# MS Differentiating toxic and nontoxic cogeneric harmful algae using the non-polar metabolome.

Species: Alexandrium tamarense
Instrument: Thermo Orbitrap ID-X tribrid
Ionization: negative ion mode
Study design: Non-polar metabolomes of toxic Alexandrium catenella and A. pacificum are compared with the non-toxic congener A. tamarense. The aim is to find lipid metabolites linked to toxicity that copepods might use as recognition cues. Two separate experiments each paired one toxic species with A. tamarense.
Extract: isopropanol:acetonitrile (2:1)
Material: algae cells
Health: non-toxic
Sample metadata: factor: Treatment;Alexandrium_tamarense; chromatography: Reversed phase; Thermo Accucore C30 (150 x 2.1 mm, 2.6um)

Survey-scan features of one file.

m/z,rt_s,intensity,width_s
428.835,44,1.4e5,4
336.949,44,1.3e5,8
224.907,44,1.2e5,6
304.826,44,1.2e5,4
492.829,44,1.2e5,4
424.840,44,1.2e5,5
456.925,44,1.2e5,8
512.886,44,1.1e5,4
462.896,44,1.1e5,6
403.089,44,1.1e5,5
290.950,44,1.0e5,5
448.893,44,1.0e5,6
456.768,44,9.3e4,4
273.887,44,8.9e4,6
549.852,44,8.7e4,4
574.784,44,7.6e4,5
425.841,44,7.6e4,4
408.777,44,7.2e4,4
238.836,45,4.2e5,6
586.810,45,3.9e5,5
348.821,45,3.9e5,5
224.812,45,3.5e5,5
312.857,45,3.4e5,6
434.869,45,3.2e5,5
269.892,45,3.1e5,6
310.860,45,2.9e5,5
596.839,45,2.7e5,6
346.824,45,2.7e5,3
460.805,45,2.4e5,4
576.782,45,1.8e5,4
426.838,45,1.8e5,6
389.937,45,1.7e5,9
206.908,45,1.6e5,6
290.817,45,1.6e5,4
452.773,45,1.6e5,4
530.790,45,1.6e5,4
163.002,45,1.4e5,7
362.844,45,1.4e5,5
290.957,45,1.3e5,6
264.868,45,1.3e5,4
300.831,45,1.2e5,4
502.857,45,1.2e5,5
320.732,45,1.2e5,5
184.868,45,1.2e5,6
324.883,45,1.1e5,6
579.780,45,1.1e5,3
152.944,45,1.1e5,8
538.822,45,1.0e5,5
416.809,45,1.0e5,3
276.893,45,9.8e4,5
280.788,45,9.5e4,4
330.761,45,9.3e4,3
388.719,45,9.1e4,3
568.750,45,9.0e4,4
282.771,45,8.4e4,3
336.795,45,8.4e4,5
444.742,45,8.3e4,4
514.884,45,8.0e4,5
322.729,45,7.9e4,4
464.894,45,7.8e4,6
284.768,45,7.7e4,4
320.886,45,7.5e4,6
356.852,46,4.6e5,6
320.889,46,3.1e5,6
222.815,46,2.9e5,4
471.835,46,2.5e5,5
584.813,46,2.4e5,5
288.820,46,1.9e5,6
504.855,46,1.7e5,4
550.848,46,1.7e5,6
286.822,46,1.6e5,4
296.851,46,1.6e5,5
585.814,46,1.6e5,5
173.435,46,1.5e5,4
595.843,46,1.5e5,5
484.797,46,1.4e5,3
494.826,46,1.4e5,5
224.966,46,1.3e5,6
461.806,46,1.3e5,4
486.855,46,1.2e5,6
352.815,46,1.2e5,4
598.837,46,1.2e5,6
340.789,46,1.2e5,5
225.813,46,1.1e5,5
318.735,46,1.1e5,4
338.792,46,1.1e5,4
406.780,46,9.6e4,3
442.744,46,9.5e4,4
528.793,46,9.4e4,4
226.904,46,9.3e4,5
575.785,46,9.3e4,3
427.839,46,9.1e4,4
328.763,46,9.0e4,2
566.753,46,8.7e4,5
382.902,46,8.6e4,6
398.748,46,8.0e4,5
175.969,46,7.6e4,6
218.935,46,4.4e5,6
289.949,46,2.9e5,6
222.969,46,2.7e5,7
226.809,46,2.6e5,5
212.940,46,2.3e5,6
326.920,46,2.0e5,6
302.828,46,2.0e5,5
597.840,46,1.9e5,6
217.938,46,1.7e5,6
328.917,46,1.6e5,6
558.878,46,1.6e5,7
548.851,46,1.4e5,6
398.905,46,1.2e5,6
208.906,46,1.1e5,6
278.791,46,1.1e5,4
474.036,46,1.0e5,11
449.082,46,1.0e5,7
474.768,46,9.8e4,4
283.915,46,9.3e4,6
291.947,46,9.3e4,6
300.846,46,9.2e4,7
159.905,46,8.0e4,7
215.033,47,3.9e5,11
182.930,47,3.5e5,3
165.940,47,2.4e5,7
318.888,47,1.7e5,6
214.937,47,1.7e5,6
378.914,47,1.1e5,5
182.870,47,1.1e5,6
184.927,47,1.1e5,7
455.928,47,8.5e4,8
342.943,47,7.7e4,8
500.921,48,4.1e5,9
614.900,48,7.5e4,7
216.981,48,3.0e5,10
294.039,48,1.6e5,6
264.052,48,1.2e5,6
205.027,48,1.0e5,5
196.910,48,9.8e4,5
207.007,48,8.8e4,6
220.098,49,4.1e5,5
173.030,49,3.3e5,9
310.070,49,2.5e5,7
266.044,49,2.3e5,7
351.075,49,2.1e5,6
296.078,49,2.1e5,5
258.062,49,1.8e5,5
167.002,49,1.7e5,8
434.195,49,1.3e5,7
299.866,49,1.2e5,6
949.671,49,1.2e5,7
181.017,49,1.1e5,7
209.944,49,9.6e4,7
433.118,49,9.2e4,6
312.067,49,9.1e4,4
241.917,49,7.6e4,5
413.105,49,7.4e4,11
193.916,49,7.4e4,6
307.120,49,7.3e4,9
280.047,49,7.3e4,3
307.096,49,2.9e5,6
327.120,49,1.8e5,9
276.954,49,1.3e5,9
268.041,49,1.1e5,6
187.083,49,1.1e5,9
403.117,49,1.0e5,7
257.945,49,1.0e5,3
309.093,49,1.0e5,5
425.159,49,9.0e4,6
373.124,49,7.2e4,6
361.142,50,2.8e5,6
415.138,50,2.2e5,6
466.186,50,2.0e5,7
421.127,50,1.9e5,6
278.908,50,1.7e5,7
747.316,50,1.2e5,7
445.164,50,1.2e5,8
349.106,50,1.2e5,5
345.109,50,1.1e5,4
326.065,50,1.0e5,6
369.111,50,9.9e4,6
407.111,50,9.6e4,6
309.111,50,9.4e4,3
341.124,50,9.3e4,6
392.888,50,8.8e4,7
375.158,50,8.8e4,5
443.148,50,7.9e4,6
298.943,50,7.6e4,4
279.064,50,7.3e4,5
297.134,51,4.1e5,7
158.846,51,2.4e5,6
295.119,51,2.3e5,8
471.180,51,1.8e5,7
166.833,51,1.6e5,8
192.067,51,1.3e5,7
377.137,51,1.2e5,7
393.123,51,1.1e5,7
401.137,51,1.1e5,6
499.175,51,1.0e5,7
413.137,51,1.0e5,5
279.124,51,9.6e4,9
433.164,51,9.5e4,7
345.147,51,9.2e4,6
349.142,51,8.8e4,6
393.155,51,8.0e4,11
280.905,51,7.5e4,7
352.140,51,3.6e5,6
343.139,51,1.3e5,7
343.116,51,1.2e5,6
407.103,51,1.0e5,3
227.060,51,1.0e5,7
156.866,51,1.0e5,6
253.109,51,9.5e4,7
409.127,51,8.8e4,5
413.174,51,8.6e4,7
409.119,51,8.3e4,3
763.310,51,8.1e4,8
447.143,51,8.0e4,5
467.160,51,7.9e4,7
767.297,51,7.8e4,8
519.157,51,7.5e4,7
339.077,51,7.3e4,3
444.224,51,7.2e4,7
237.044,52,3.3e5,7
423.143,52,2.0e5,6
387.158,52,2.0e5,6
407.148,52,1.9e5,5
391.153,52,1.6e5,7
419.148,52,1.5e5,7
325.085,52,1.5e5,5
154.869,52,1.4e5,4
301.085,52,1.4e5,6
509.154,52,1.4e5,7
353.160,52,1.3e5,7
353.137,52,1.2e5,6
164.839,52,1.2e5,6
164.927,52,1.2e5,7
399.158,52,1.1e5,6
425.174,52,1.0e5,6
351.145,52,9.9e4,11
545.131,52,9.3e4,6
405.169,52,8.5e4,6
441.169,52,8.4e4,9
535.152,52,7.5e4,9
503.206,52,7.5e4,6
365.160,52,7.5e4,11
367.140,52,7.4e4,5
363.121,52,2.5e5,7
415.153,52,2.4e5,6
507.157,52,2.3e5,6
371.126,52,2.0e5,7
483.180,52,1.8e5,6
731.320,52,1.7e5,7
381.132,52,1.7e5,6
429.169,52,1.7e5,6
373.142,52,1.7e5,7
393.132,52,1.6e5,6
395.127,52,1.5e5,4
309.135,52,1.3e5,8
421.143,52,1.3e5,3
485.196,52,1.3e5,6
459.180,52,1.3e5,7
203.799,52,1.3e5,5
677.333,52,1.3e5,14
777.326,52,1.1e5,7
387.122,52,1.1e5,6
473.195,52,1.0e5,8
451.138,52,1.0e5,9
241.758,52,1.0e5,5
367.095,52,9.9e4,3
292.083,52,9.8e4,6
377.160,52,9.4e4,6
311.114,52,9.3e4,7
433.200,52,9.3e4,6
489.190,52,9.2e4,6
391.116,52,8.4e4,6
443.185,52,8.3e4,8
503.170,52,8.2e4,4
515.207,52,8.1e4,5
761.295,52,7.8e4,6
459.111,52,7.5e4,16
383.163,52,7.3e4,3
461.195,52,7.3e4,3
357.155,52,7.2e4,6
379.116,53,2.4e5,7
319.155,53,2.1e5,7
407.129,53,2.0e5,7
715.326,53,2.0e5,6
741.349,53,1.8e5,9
421.164,53,1.8e5,7
157.863,53,1.7e5,7
455.185,53,1.5e5,7
239.761,53,1.5e5,5
331.095,53,1.5e5,7
243.756,53,1.4e5,4
357.147,53,1.4e5,8
497.335,53,1.4e5,7
379.176,53,1.2e5,7
385.142,53,1.2e5,7
779.305,53,1.2e5,7
255.124,53,1.1e5,7
383.171,53,1.1e5,6
371.171,53,1.1e5,7
333.111,53,1.1e5,6
405.156,53,1.1e5,7
355.131,53,1.0e5,6
463.175,53,1.0e5,6
359.163,53,9.8e4,7
517.186,53,9.7e4,7
343.131,53,9.7e4,6
481.185,53,9.6e4,5
423.135,53,9.4e4,6
697.315,53,9.4e4,4
473.177,53,9.3e4,7
347.126,53,9.3e4,5
783.292,53,9.2e4,8
495.158,53,9.1e4,8
161.850,53,9.1e4,4
283.119,53,9.0e4,6
477.191,53,9.0e4,8
487.175,53,9.0e4,6
369.155,53,8.7e4,9
237.114,53,8.6e4,7
305.945,53,8.6e4,7
287.106,53,8.4e4,2
447.180,53,8.4e4,7
363.145,53,7.9e4,9
397.187,53,7.4e4,8
769.294,53,7.4e4,3
417.169,53,7.3e4,7
435.143,53,7.3e4,6
469.201,53,7.3e4,3
375.139,53,7.2e4,7
288.937,53,4.5e5,11
385.166,53,3.7e5,9
209.834,53,2.4e5,7
403.153,53,2.3e5,6
431.171,53,2.0e5,8
195.103,53,1.6e5,7
209.085,53,1.6e5,6
259.119,53,1.3e5,7
699.331,53,1.3e5,5
164.839,53,1.2e5,2
173.435,53,1.2e5,21
221.889,53,1.2e5,6
335.150,53,1.1e5,8
291.101,53,1.0e5,6
301.120,53,1.0e5,11
501.191,53,9.4e4,8
421.119,53,8.8e4,6
491.162,53,8.0e4,7
431.185,53,7.9e4,7
321.171,53,7.9e4,12
275.129,53,7.6e4,9
375.181,53,7.5e4,11
307.155,53,7.5e4,8
301.145,53,7.4e4,6
365.118,53,7.3e4,7
229.091,53,7.1e4,6
242.177,54,3.3e5,6
661.338,54,3.1e5,19
359.150,54,2.8e5,7
319.095,54,2.5e5,6
439.174,54,1.9e5,6
293.140,54,1.7e5,6
311.150,54,1.6e5,7
402.917,54,1.6e5,13
337.166,54,1.3e5,8
406.136,54,1.2e5,8
173.436,54,1.2e5,11
323.186,54,1.2e5,4
323.150,54,1.1e5,9
321.092,54,1.1e5,6
705.328,54,1.1e5,10
663.354,54,9.6e4,11
241.759,54,9.2e4,4
546.009,54,9.0e4,6
355.140,54,9.0e4,7
757.344,54,9.0e4,9
219.892,54,8.8e4,6
317.139,54,8.7e4,9
407.103,54,8.7e4,2
333.171,54,8.1e4,9
349.165,54,7.7e4,8
475.211,54,7.7e4,4
427.190,54,7.6e4,7
341.160,54,7.5e4,6
221.119,54,7.5e4,8
213.113,54,7.3e4,7
709.359,54,4.1e5,8
725.354,54,3.7e5,14
167.834,54,2.8e5,3
723.339,54,2.7e5,18
493.185,54,1.8e5,6
163.897,54,1.6e5,8
415.161,54,1.3e5,6
265.109,54,1.2e5,8
1523.000,54,1.2e5,4
243.124,54,1.2e5,6
467.997,54,1.1e5,3
273.125,54,9.8e4,6
735.345,54,9.3e4,8
453.190,54,7.7e4,6
